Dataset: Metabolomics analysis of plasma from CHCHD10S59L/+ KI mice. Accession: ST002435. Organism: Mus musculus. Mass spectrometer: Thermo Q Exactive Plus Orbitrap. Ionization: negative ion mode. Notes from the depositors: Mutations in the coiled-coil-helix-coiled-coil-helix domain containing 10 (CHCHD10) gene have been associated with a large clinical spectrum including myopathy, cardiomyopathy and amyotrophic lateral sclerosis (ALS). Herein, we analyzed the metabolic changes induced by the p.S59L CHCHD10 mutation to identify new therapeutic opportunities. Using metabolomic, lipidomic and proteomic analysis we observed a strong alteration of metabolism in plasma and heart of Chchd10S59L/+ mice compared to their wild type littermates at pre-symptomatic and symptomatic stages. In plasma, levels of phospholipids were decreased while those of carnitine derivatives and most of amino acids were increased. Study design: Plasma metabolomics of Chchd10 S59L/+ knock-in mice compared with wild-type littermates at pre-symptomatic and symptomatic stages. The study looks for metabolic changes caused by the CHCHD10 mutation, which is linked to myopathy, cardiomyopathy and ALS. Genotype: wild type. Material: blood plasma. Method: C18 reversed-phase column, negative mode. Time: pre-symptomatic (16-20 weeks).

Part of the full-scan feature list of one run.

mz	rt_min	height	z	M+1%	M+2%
259.192	11.40	8.1e5	1	16	-
352.222	11.40	4.1e5	-	-	-
395.244	11.40	7.0e5	1	16	-
169.123	11.40	2.2e5	-	-	-
359.208	11.40	2.2e5	-	-	-
423.276	11.40	2.7e5	-	-	-
323.223	11.41	4.6e5	-	-	-
436.308	11.41	1.9e5	-	-	-
344.245	11.42	4.3e5	1	20	-
411.287	11.42	5.7e5	1	26	-
393.229	11.42	4.6e5	-	-	-
271.192	11.42	2.0e5	-	-	-
340.213	11.43	2.2e5	-	-	-
512.270	11.43	2.9e5	-	-	-
292.154	11.43	2.4e5	-	-	-
509.313	11.44	2.7e5	1	46	-
211.134	11.44	8.0e5	1	13	-
463.308	11.44	3.5e5	1	36	-
370.233	11.44	2.4e5	-	-	-
299.187	11.45	9.6e5	1	18	-
664.309	11.45	2.9e5	-	-	-
255.033	11.45	2.0e5	-	-	-
279.122	11.45	1.8e5	-	-	-
594.306	11.45	8.9e5	1	29	-
598.268	11.45	8.7e5	1	32	-
666.256	11.45	3.3e5	1	32	-
331.213	11.45	2.1e5	-	-	-
230.986	11.46	2.5e5	-	-	-
341.245	11.47	9.0e5	1	18	-
267.161	11.47	5.3e5	-	-	-
118.926	11.48	3.4e5	-	-	-
342.229	11.48	2.7e5	1	24	-
256.903	11.48	8.4e5	-	-	-
493.318	11.48	2.8e5	1	32	-
510.254	11.49	5.8e5	-	-	-
258.900	11.49	2.7e5	-	-	-
333.129	11.49	1.1e6	1	17	-
254.906	11.49	8.4e5	-	-	-
401.117	11.49	4.3e5	-	-	-
327.113	11.49	3.4e5	-	-	-
395.100	11.49	2.2e5	-	-	-
241.145	11.49	2.1e5	-	-	-
225.149	11.49	1.9e5	-	-	-
347.185	11.50	4.3e5	1	21	-
401.195	11.50	2.3e5	1	29	-
569.334	11.51	2.9e5	1	37	-
284.224	11.51	2.5e5	-	-	-
270.172	11.52	2.1e5	-	-	-
329.198	11.52	1.1e6	1	22	-
421.222	11.52	8.2e5	1	23	-
351.180	11.52	2.7e5	1	28	-
539.300	11.52	2.2e5	-	-	-
471.312	11.52	8.2e5	1	36	-
500.270	11.52	3.9e5	-	-	-
335.223	11.52	3.0e5	-	-	-
489.210	11.52	2.2e5	1	32	-
440.890	11.52	1.9e5	-	-	-
255.160	11.53	4.5e5	1	18	-
583.276	11.53	3.1e5	1	27	-
377.234	11.54	7.3e5	-	-	-
253.145	11.54	2.4e5	1	27	-
240.161	11.54	2.6e5	-	-	-
582.273	11.55	1.1e6	-	-	-
451.271	11.55	6.3e5	1	28	-
650.261	11.55	3.5e5	1	30	-
368.217	11.55	2.7e5	-	-	-
295.155	11.55	1.9e5	-	-	-
473.253	11.55	4.5e5	-	-	-
355.250	11.56	5.0e5	-	-	-
399.203	11.57	7.6e5	-	-	-
509.276	11.57	3.6e5	-	-	-
333.136	11.57	2.0e5	-	-	-
543.256	11.57	9.4e5	-	-	-
417.190	11.57	7.3e5	1	21	-
372.240	11.57	4.9e5	-	-	-
611.244	11.57	3.1e5	1	42	-
118.926	11.57	2.9e5	-	-	-
310.211	11.57	2.6e5	-	-	-
537.239	11.57	2.3e5	1	34	-
228.160	11.57	2.3e5	-	-	-
485.178	11.57	2.2e5	-	-	-
449.128	11.57	1.9e5	-	-	-
605.227	11.57	1.8e5	-	-	-
187.133	11.58	7.0e5	-	-	-
429.250	11.58	2.9e5	-	-	-
553.339	11.59	1.3e6	1	35	9
326.234	11.59	4.4e5	-	-	-
352.250	11.59	3.1e5	-	-	-
409.222	11.59	2.9e5	-	-	-
599.345	11.59	2.0e5	-	-	-
227.165	11.59	8.7e5	1	18	-
323.223	11.59	4.9e5	-	-	-
621.327	11.59	3.3e5	1	31	-
252.161	11.59	2.0e5	-	-	-
599.271	11.60	2.3e5	-	-	-
343.250	11.60	1.4e6	1	21	-
201.149	11.60	4.1e5	-	-	-
331.192	11.60	3.8e5	1	17	-
157.086	11.60	3.5e5	-	-	-
411.238	11.60	3.4e5	-	-	-
325.120	11.60	2.8e5	-	-	-
666.256	11.60	2.1e5	-	-	-
338.196	11.61	3.2e5	1	34	-
239.165	11.61	2.4e5	-	-	-
337.164	11.61	2.1e5	-	-	-
309.208	11.61	1.1e6	-	-	-
229.181	11.61	7.6e5	1	16	-
598.268	11.61	6.0e5	-	-	-
303.218	11.61	2.3e5	-	-	-
511.328	11.61	2.1e5	1	29	-
290.140	11.61	1.8e5	-	-	-
373.203	11.61	4.8e5	-	-	-
465.323	11.62	8.8e5	1	31	-
354.228	11.62	2.9e5	1	27	-
393.266	11.62	2.6e5	1	28	-
213.149	11.62	5.3e5	1	18	-
387.240	11.62	4.4e5	1	22	-
315.197	11.63	5.6e5	1	18	-
544.260	11.63	3.8e5	-	-	-
401.195	11.63	3.5e5	1	23	-
533.310	11.63	2.9e5	-	-	-
377.196	11.63	2.3e5	1	25	-
283.156	11.63	2.3e5	-	-	-
302.026	11.64	1.1e6	1	14	-
383.245	11.64	2.3e5	1	27	-
293.213	11.64	7.5e5	-	-	-
253.145	11.64	6.0e5	1	18	-
451.271	11.64	5.2e5	1	28	-
351.180	11.64	4.8e5	1	19	-
501.273	11.64	4.6e5	-	-	-
171.102	11.64	2.7e5	-	-	-
511.249	11.65	3.8e5	1	36	-
389.255	11.65	2.5e5	-	-	-
379.211	11.65	7.1e5	1	20	-
395.206	11.65	6.9e5	1	20	-
249.150	11.65	6.0e5	1	19	-
568.257	11.65	2.3e5	1	34	-
463.194	11.65	1.9e5	-	-	-
118.926	11.66	2.8e5	-	-	-
211.134	11.66	2.4e5	-	-	-
447.199	11.66	1.8e5	1	32	-
294.216	11.66	1.8e5	-	-	-
419.206	11.66	5.1e5	1	25	-
304.023	11.66	4.0e5	-	-	-
647.345	11.66	3.0e5	1	47	-
375.180	11.67	2.6e5	1	28	-
197.118	11.67	2.5e5	-	-	-
173.926	11.67	3.3e5	-	-	-
494.313	11.68	2.9e5	1	32	-
267.115	11.68	2.2e5	-	-	-
225.150	11.68	3.4e5	1	16	-
421.222	11.69	1.3e6	1	31	-
375.218	11.69	4.2e5	-	-	-
489.210	11.69	3.8e5	1	31	-
557.197	11.69	1.8e5	-	-	-
241.145	11.70	4.0e5	-	-	-
273.208	11.71	7.5e5	1	16	-
542.317	11.71	1.9e5	1	35	-
379.250	11.72	2.8e5	1	20	-
316.250	11.72	8.9e5	1	19	-
223.181	11.72	8.4e5	-	-	-
145.050	11.72	3.9e5	-	-	-
225.111	11.73	7.2e5	-	-	-
157.123	11.73	5.5e5	-	-	-
287.082	11.73	4.8e5	1	12	-
355.070	11.73	4.3e5	1	17	-
361.087	11.73	3.9e5	-	-	-
398.177	11.73	3.8e5	-	-	-
357.208	11.73	3.3e5	1	29	-
423.057	11.73	3.1e5	-	-	-
193.087	11.73	3.0e5	-	-	-
293.099	11.73	2.8e5	-	-	-
491.045	11.73	2.6e5	-	-	-
343.261	11.73	2.4e5	1	23	-
305.055	11.73	2.2e5	-	-	-
429.074	11.73	2.5e5	-	-	-
526.249	11.73	2.4e5	1	31	-
461.253	11.73	1.1e6	1	25	-
118.926	11.73	3.0e5	-	-	-
342.229	11.73	2.0e5	-	-	-
529.241	11.74	4.4e5	1	30	-
439.271	11.74	3.2e5	-	-	-
499.172	11.74	3.6e5	1	26	-
421.156	11.74	3.4e5	1	25	30
315.218	11.75	1.9e5	-	-	-
520.290	11.75	7.5e5	1	29	-
511.249	11.75	5.7e5	1	35	-
351.180	11.75	3.7e5	-	-	-
538.249	11.75	2.1e5	-	-	-
102.956	11.76	6.3e5	-	-	-
286.052	11.76	5.5e5	1	13	-
442.274	11.76	4.8e5	1	28	33
256.192	11.76	3.7e5	-	-	-
588.278	11.76	2.3e5	1	35	-
481.318	11.76	2.4e5	-	-	-
113.988	11.77	4.5e5	-	-	-
600.278	11.77	9.0e5	1	44	-
117.918	11.77	8.1e5	-	-	-
668.266	11.77	4.1e5	-	-	-
594.261	11.77	2.0e5	-	-	-
